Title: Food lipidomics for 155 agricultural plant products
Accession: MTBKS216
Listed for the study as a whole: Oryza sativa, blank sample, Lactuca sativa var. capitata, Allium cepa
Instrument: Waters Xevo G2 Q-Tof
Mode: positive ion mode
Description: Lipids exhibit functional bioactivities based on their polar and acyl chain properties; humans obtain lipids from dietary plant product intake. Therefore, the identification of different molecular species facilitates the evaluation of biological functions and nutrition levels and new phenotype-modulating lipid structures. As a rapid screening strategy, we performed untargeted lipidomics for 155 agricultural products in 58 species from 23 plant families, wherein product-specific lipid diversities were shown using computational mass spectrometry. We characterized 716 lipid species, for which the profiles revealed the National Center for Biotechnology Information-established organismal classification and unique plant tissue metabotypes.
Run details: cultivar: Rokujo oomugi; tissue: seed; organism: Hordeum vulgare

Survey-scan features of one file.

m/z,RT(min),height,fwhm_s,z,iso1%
913.728,7.59,8.6e2,2,-,-
190.958,7.59,1.7e3,41,-,-
420.321,7.59,1.5e3,19,-,-
211.133,7.59,1.4e3,7,-,-
752.673,7.59,7.2e2,10,-,-
213.149,7.59,6.8e2,5,-,-
427.377,7.60,1.7e3,32,1,28
444.408,7.60,9.7e2,15,-,-
295.231,7.60,8.7e2,1,-,-
197.117,7.60,7.1e2,17,-,-
183.098,7.60,6.6e2,2,-,-
940.799,7.60,1.6e3,5,-,-
915.811,7.60,6.9e2,3,-,-
157.085,7.60,6.0e2,2,-,-
155.108,7.60,5.9e2,12,-,-
267.154,7.60,5.9e2,7,-,-
193.147,7.60,1.1e3,4,-,-
1014.821,7.60,7.5e2,3,-,-
262.166,7.60,5.8e2,3,-,-
1017.779,7.61,1.0e3,4,1,100
923.756,7.61,1.0e3,5,-,-
924.772,7.61,6.0e2,4,-,-
449.334,7.61,7.2e2,18,-,-
255.157,7.61,6.8e2,2,-,-
239.124,7.61,6.5e2,8,-,-
228.200,7.63,1.8e3,7,-,-
905.782,7.63,1.6e3,5,-,-
870.731,7.63,1.3e3,5,-,-
944.825,7.63,1.2e3,13,-,-
205.087,7.63,9.5e2,13,-,-
151.098,7.63,7.9e2,25,-,-
885.692,7.63,7.7e2,8,-,-
904.778,7.63,6.4e2,5,-,-
183.106,7.64,9.8e2,7,-,-
922.305,7.64,8.8e2,4,-,-
896.741,7.66,2.0e3,8,-,-
641.599,7.66,2.0e3,7,-,-
966.767,7.66,1.0e3,8,-,-
1184.002,7.66,8.5e2,5,-,-
963.777,7.68,2.0e3,7,1,42
691.599,7.68,1.1e3,7,-,-
948.758,7.68,1.1e3,7,-,-
949.789,7.68,9.0e2,8,-,-
211.136,7.68,8.0e2,10,-,-
937.769,7.68,7.8e2,6,-,-
1182.984,7.70,8.1e2,13,-,-
881.725,7.72,1.4e3,9,-,-
932.805,7.72,1.2e3,9,-,-
1039.830,7.72,9.6e2,6,-,-
1022.846,7.72,6.7e2,6,-,-
103.113,7.73,1.2e3,14,-,-
183.102,7.73,1.1e3,20,-,-
740.673,7.73,1.0e3,9,-,-
1044.804,7.73,8.6e2,5,-,-
449.341,7.73,5.7e2,15,-,-
151.099,7.74,8.4e2,15,-,-
693.606,7.74,6.5e2,6,-,-
945.828,7.74,6.0e2,19,-,-
193.142,7.75,8.6e2,8,-,-
237.167,7.75,6.8e2,15,-,-
201.110,7.75,6.3e2,7,-,-
948.792,7.75,6.1e2,3,-,-
922.768,7.76,1.9e3,12,-,-
1064.868,7.76,1.8e3,4,1,39
1182.997,7.76,1.0e3,7,-,-
209.118,7.76,5.8e2,7,-,-
863.655,7.78,1.5e3,5,-,-
255.160,7.78,7.2e2,10,-,-
946.773,7.79,2.0e3,9,-,-
816.708,7.79,1.6e3,5,-,-
114.092,7.79,8.1e2,7,-,-
428.374,7.79,7.3e2,6,-,-
848.685,7.80,1.2e3,4,-,-
958.807,7.80,9.5e2,8,-,-
229.140,7.80,7.7e2,8,-,-
155.109,7.80,7.1e2,6,-,-
115.076,7.80,5.7e2,4,-,-
427.376,7.81,1.3e3,6,-,-
957.824,7.81,9.5e2,6,-,-
578.591,7.81,7.3e2,4,-,-
630.586,7.82,1.3e3,6,-,-
181.120,7.82,8.8e2,5,-,-
253.179,7.82,7.4e2,12,-,-
213.113,7.82,7.0e2,6,-,-
111.093,7.82,6.3e2,6,-,-
766.694,7.84,1.5e3,6,1,72
193.146,7.84,1.1e3,7,-,-
804.714,7.84,6.5e2,5,1,52
706.634,7.84,5.9e2,7,-,-
228.197,7.85,1.7e3,5,-,-
399.347,7.85,1.0e3,9,-,-
371.316,7.85,6.6e2,17,-,-
836.659,7.86,1.9e3,6,1,59
1189.960,7.86,1.2e3,11,-,-
227.128,7.86,1.1e3,27,-,-
919.802,7.86,9.6e2,14,-,-
708.647,7.86,6.9e2,5,-,-
983.831,7.86,6.6e2,12,-,-
157.088,7.87,8.9e2,4,-,-
755.701,7.87,8.8e2,4,-,-
754.687,7.87,8.5e2,10,-,-
959.821,7.87,7.2e2,5,-,-
229.144,7.87,6.2e2,7,-,-
155.108,7.87,5.9e2,20,-,-
890.674,7.89,1.5e3,5,1,43
984.818,7.89,1.0e3,4,1,68
968.818,7.90,6.9e2,11,-,-
912.790,7.90,6.0e2,10,-,-
920.822,7.93,9.7e2,7,-,-
1188.958,7.93,8.6e2,10,-,-
1038.625,7.93,7.8e2,6,-,-
1055.297,7.95,1.5e3,7,-,-
251.188,7.95,1.4e3,16,-,-
982.797,7.95,1.3e3,9,-,-
939.785,7.95,1.1e3,12,-,-
1026.873,7.95,9.8e2,7,-,-
129.104,7.98,1.3e3,17,-,-
193.143,7.98,8.3e2,33,-,-
830.727,8.01,1.1e3,8,-,-
123.080,8.01,6.8e2,10,-,-
171.151,8.04,1.3e3,10,-,-
859.733,8.06,1.8e3,8,-,-
1190.968,8.06,1.7e3,21,-,-
780.704,8.06,1.2e3,6,1,57
149.927,8.08,2.0e3,10,-,-
1165.964,8.08,1.4e3,10,1,79
960.829,8.08,1.2e3,7,-,-
1192.998,8.08,7.7e2,8,-,-
260.146,8.08,7.1e2,10,-,-
974.854,8.08,6.5e2,11,-,-
205.086,8.08,5.9e2,15,-,-
916.761,8.08,5.8e2,6,-,-
768.704,8.10,1.4e3,12,1,48
706.648,8.10,1.1e3,10,-,-
1161.973,8.10,8.6e2,6,-,-
921.785,8.10,6.9e2,14,-,-
807.715,8.12,1.0e3,5,-,-
399.339,8.12,8.8e2,8,-,-
1191.020,8.12,8.1e2,8,-,-
114.093,8.12,8.1e2,16,-,-
228.197,8.13,1.8e3,14,-,-
149.934,8.13,1.3e3,26,-,-
893.663,8.13,8.1e2,10,-,-
908.757,8.13,6.3e2,6,-,-
1161.011,8.15,1.4e3,20,1,66
972.861,8.15,1.1e3,10,1,47
710.648,8.18,1.7e3,5,-,-
1164.979,8.18,8.5e2,23,-,-
1001.833,8.18,6.0e2,14,-,-
970.809,8.21,1.5e3,10,-,-
794.722,8.21,1.2e3,19,-,-
961.621,8.21,9.0e2,9,-,-
599.502,8.25,1.3e3,12,-,-
309.231,8.25,6.1e2,16,-,-
795.720,8.28,1.2e3,16,-,-
149.025,8.35,1.8e3,10,-,-
151.098,8.35,1.1e3,20,-,-
195.126,8.35,7.3e2,21,-,-
809.740,8.39,1.5e3,11,-,-
868.683,8.39,1.3e3,8,-,-
399.344,8.39,9.6e2,14,-,-
808.737,8.42,1.6e3,15,-,-
963.822,8.42,1.2e3,8,-,-
960.812,8.48,1.1e3,7,-,-
957.826,8.48,9.4e2,14,-,-
955.861,8.57,9.5e2,9,-,-
982.852,8.57,9.4e2,9,-,-
902.667,8.57,6.2e2,9,-,-
954.842,8.62,1.4e3,9,-,-
990.642,8.62,1.3e3,17,-,-
955.809,8.62,1.1e3,9,-,-
971.831,8.62,6.9e2,30,-,-
987.830,8.62,6.2e2,9,-,-
279.161,8.68,1.3e3,15,-,-
392.284,8.68,1.3e3,19,-,-
169.087,8.68,7.8e2,15,-,-
193.144,8.68,6.3e2,12,-,-
211.135,8.68,6.1e2,17,-,-
444.404,8.72,7.0e2,23,-,-
129.101,8.72,7.0e2,28,-,-
149.022,8.75,9.0e2,17,-,-
914.838,8.75,6.9e2,8,-,-
810.751,8.78,1.5e3,12,1,40
914.798,8.78,1.4e3,8,-,-
945.836,8.82,2.0e3,11,-,-
1018.653,8.82,9.2e2,7,-,-
810.763,8.86,1.2e3,17,1,50
992.875,8.86,9.7e2,9,-,-
986.842,8.86,7.6e2,8,-,-
985.858,8.89,6.4e2,13,-,-
938.814,8.92,1.1e3,8,-,-
896.743,8.92,1.0e3,17,-,-
901.445,8.92,9.9e2,8,-,-
907.752,8.96,1.6e3,15,-,-
1018.882,8.96,1.4e3,8,-,-
974.827,8.96,1.2e3,13,-,-
209.121,8.96,6.0e2,19,-,-
399.351,8.99,1.1e3,12,-,-
996.846,9.03,2.0e3,8,1,79
103.113,9.03,1.3e3,21,-,-
932.797,9.07,1.9e3,12,-,-
839.758,9.10,8.6e2,19,-,-
211.132,9.10,7.0e2,19,-,-
151.095,9.10,6.6e2,12,-,-
872.757,9.13,1.3e3,16,-,-
956.834,9.13,5.9e2,10,-,-
849.778,9.17,1.0e3,16,-,-
371.313,9.17,9.2e2,26,-,-
171.149,9.17,8.5e2,29,-,-
1006.891,9.20,2.0e3,14,-,-
577.517,9.20,1.5e3,10,-,-
603.533,9.23,1.2e3,12,-,-
961.856,9.23,6.3e2,12,-,-
1033.917,9.30,1.2e3,8,-,-
171.153,9.30,9.3e2,12,-,-
986.868,9.30,7.3e2,9,-,-
395.369,9.34,1.7e3,10,-,-
958.866,9.34,1.4e3,15,-,-
838.791,9.34,1.4e3,16,-,-
839.781,9.34,1.0e3,6,-,-
978.848,9.34,8.2e2,13,-,-
929.709,9.37,1.5e3,13,-,-
958.845,9.37,8.5e2,16,-,-
872.777,9.37,8.2e2,21,-,-
998.877,9.40,2.1e3,8,1,94
967.843,9.40,1.4e3,8,-,-
866.793,9.40,1.3e3,7,-,-
151.099,9.40,8.6e2,30,-,-
1044.916,9.42,1.6e3,12,-,-
129.103,9.42,1.4e3,18,-,-
193.147,9.42,8.8e2,33,-,-
215.128,9.42,7.5e2,8,-,-
706.629,9.44,9.4e2,9,-,-
1058.943,9.44,9.1e2,7,-,-
1012.871,9.44,7.4e2,8,-,-
371.321,9.44,5.9e2,8,-,-
227.129,9.46,7.9e2,51,-,-
449.331,9.46,7.5e2,11,-,-
251.183,9.48,1.7e3,8,-,-
958.883,9.48,1.2e3,15,-,-
984.874,9.48,5.9e2,8,1,43
971.884,9.49,1.9e3,5,-,-
976.791,9.49,1.9e3,4,-,-
975.776,9.49,1.8e3,7,-,-
399.346,9.49,1.4e3,9,1,31
1070.922,9.49,9.2e2,9,1,79
207.159,9.49,7.8e2,17,-,-
111.083,9.49,5.9e2,5,-,-
721.656,9.51,1.1e3,7,-,-
129.094,9.51,8.2e2,10,-,-
153.091,9.51,7.7e2,9,-,-
968.873,9.51,7.5e2,9,-,-
275.163,9.51,7.1e2,9,-,-
1024.890,9.53,6.9e2,10,1,93
318.197,9.53,6.0e2,4,-,-
420.320,9.55,1.2e3,36,-,-
169.085,9.55,1.1e3,13,-,-
183.103,9.55,8.7e2,43,-,-
193.145,9.57,1.2e3,18,-,-
449.342,9.57,9.6e2,19,1,39
898.782,9.57,8.2e2,7,-,-
338.340,9.57,6.0e2,6,-,-
371.305,9.58,9.6e2,6,-,-
836.766,9.58,6.8e2,6,-,-
850.778,9.58,6.7e2,14,-,-
111.092,9.58,6.6e2,8,-,-
894.846,9.58,6.4e2,7,-,-
227.129,9.59,1.8e3,5,-,-
155.110,9.59,1.0e3,2,-,-
211.134,9.59,7.5e2,7,-,-
716.525,9.59,6.7e2,5,-,-
195.133,9.59,5.7e2,6,-,-
893.825,9.62,1.4e3,13,-,-
201.113,9.62,9.4e2,7,-,-
857.763,9.62,8.4e2,6,1,60
949.852,9.62,7.0e2,6,-,-
875.782,9.62,6.1e2,14,-,-
164.958,9.62,5.8e2,12,-,-
900.775,9.63,1.8e3,9,-,-
994.898,9.63,1.0e3,6,-,-
901.762,9.63,6.0e2,6,-,-
423.400,9.64,9.5e2,7,-,-
867.803,9.64,8.5e2,6,-,-
908.862,9.66,1.9e3,9,-,-
251.185,9.66,1.8e3,11,-,-
1021.914,9.66,1.1e3,6,1,41
736.672,9.69,1.6e3,9,-,-
974.881,9.69,1.4e3,10,-,-
975.871,9.69,1.0e3,12,-,-
229.196,9.69,7.9e2,8,-,-
1034.930,9.69,6.7e2,7,-,-
735.678,9.74,1.3e3,8,1,56
171.151,9.74,1.1e3,11,-,-
371.318,9.74,9.4e2,31,-,-
1148.981,9.78,1.6e3,10,1,84
960.870,9.78,9.2e2,12,-,-
396.367,9.80,1.7e3,8,-,-
1046.927,9.80,1.2e3,4,-,-
953.777,9.80,7.3e2,10,1,43
937.782,9.82,8.4e2,8,-,-
872.768,9.83,1.5e3,6,-,-
874.772,9.83,1.4e3,10,-,-
1000.895,9.83,1.1e3,7,1,85
848.766,9.83,7.4e2,18,-,-
900.799,9.83,7.2e2,8,-,-
956.744,9.83,6.4e2,13,-,-
115.078,9.85,7.4e2,6,-,-
892.833,9.89,1.9e3,7,1,66
449.334,9.89,7.1e2,16,-,-
979.801,9.89,6.4e2,13,-,-
151.095,9.90,8.4e2,15,-,-
102.093,9.90,7.0e2,23,-,-
963.822,9.91,7.1e2,11,-,-
977.790,9.97,1.5e3,7,-,-
1023.881,9.97,1.3e3,9,-,-
697.659,9.97,1.0e3,10,-,-
978.806,9.97,8.2e2,6,-,-
874.779,9.98,1.2e3,5,-,-
896.778,9.98,8.8e2,23,-,-
872.757,9.98,8.0e2,7,-,-
1003.790,9.98,7.3e2,5,-,-
1025.924,9.98,6.7e2,8,-,-
211.133,9.98,6.6e2,10,-,-
875.769,9.98,6.0e2,6,-,-
682.640,9.99,1.1e3,7,-,-
244.154,9.99,6.8e2,10,-,-
237.169,10.01,7.2e2,7,-,-
130.161,10.01,5.9e2,19,-,-
946.863,10.04,2.0e3,7,-,-
114.091,10.04,6.4e2,7,-,-
151.104,10.04,6.1e2,2,-,-
227.129,10.06,1.1e3,16,-,-
183.099,10.06,9.1e2,3,-,-
237.175,10.06,7.3e2,3,-,-
1154.034,10.06,6.0e2,3,-,-
207.161,10.06,6.0e2,14,-,-
656.622,10.06,1.5e3,2,-,-
193.143,10.06,8.7e2,19,-,-
169.087,10.06,8.5e2,32,-,-
427.378,10.07,1.7e3,52,-,-
1124.969,10.07,1.4e3,9,-,-
881.830,10.07,1.2e3,9,-,-
1155.949,10.07,7.7e2,6,-,-
1192.006,10.07,1.1e3,5,-,-
1153.989,10.07,1.0e3,1,-,-
874.789,10.07,7.6e2,13,-,-
129.102,10.08,1.6e3,17,-,-
880.816,10.08,1.6e3,5,-,-
195.126,10.08,1.1e3,3,-,-
211.134,10.08,7.7e2,17,-,-
413.265,10.08,6.8e2,4,-,-
1156.973,10.08,6.7e2,7,-,-
477.364,10.08,6.6e2,7,-,-
420.320,10.08,1.6e3,22,-,-
876.806,10.08,9.0e2,4,-,-
444.410,10.08,7.5e2,2,-,-
288.177,10.08,6.0e2,13,-,-
1125.990,10.09,9.9e2,6,-,-
338.338,10.09,9.7e2,4,-,-
872.772,10.09,8.8e2,11,1,53
309.229,10.09,7.0e2,19,-,-
900.792,10.09,6.8e2,8,-,-
229.141,10.09,5.9e2,2,-,-
712.686,10.10,1.7e3,8,-,-
947.877,10.10,1.5e3,7,-,-
399.343,10.10,1.0e3,8,-,-
399.396,10.12,7.7e2,11,-,-
911.799,10.12,7.6e2,9,-,-
427.376,10.14,1.9e3,28,-,-
1049.986,10.14,1.1e3,5,1,57
237.171,10.14,8.5e2,5,-,-
921.871,10.14,6.2e2,12,-,-
444.405,10.19,7.5e2,11,-,-
280.164,10.19,6.4e2,7,-,-
155.102,10.22,6.7e2,9,-,-
169.084,10.24,9.2e2,9,-,-
371.319,10.24,7.4e2,9,-,-
896.766,10.24,6.4e2,10,-,-
972.891,10.25,1.7e3,14,-,-
115.077,10.25,6.0e2,4,-,-
1124.986,10.27,1.2e3,8,1,75
979.814,10.27,1.1e3,9,-,-
155.107,10.27,7.6e2,14,-,-
1002.913,10.27,7.3e2,8,-,-
954.813,10.28,5.7e2,14,-,-
964.844,10.31,1.7e3,9,-,-
980.816,10.31,1.1e3,7,-,-
1025.931,10.31,8.7e2,6,-,-
195.128,10.31,7.1e2,8,-,-
1025.897,10.33,8.9e2,6,-,-
1056.978,10.33,7.3e2,5,1,87
1005.828,10.33,6.0e2,9,-,-
975.915,10.33,5.9e2,8,-,-
987.883,10.33,5.9e2,11,-,-
899.786,10.35,7.9e2,7,1,68
309.225,10.37,7.8e2,6,-,-
226.183,10.37,7.4e2,7,-,-
166.956,10.37,5.9e2,8,-,-
920.859,10.38,1.7e3,7,-,-
371.311,10.38,9.2e2,18,-,-
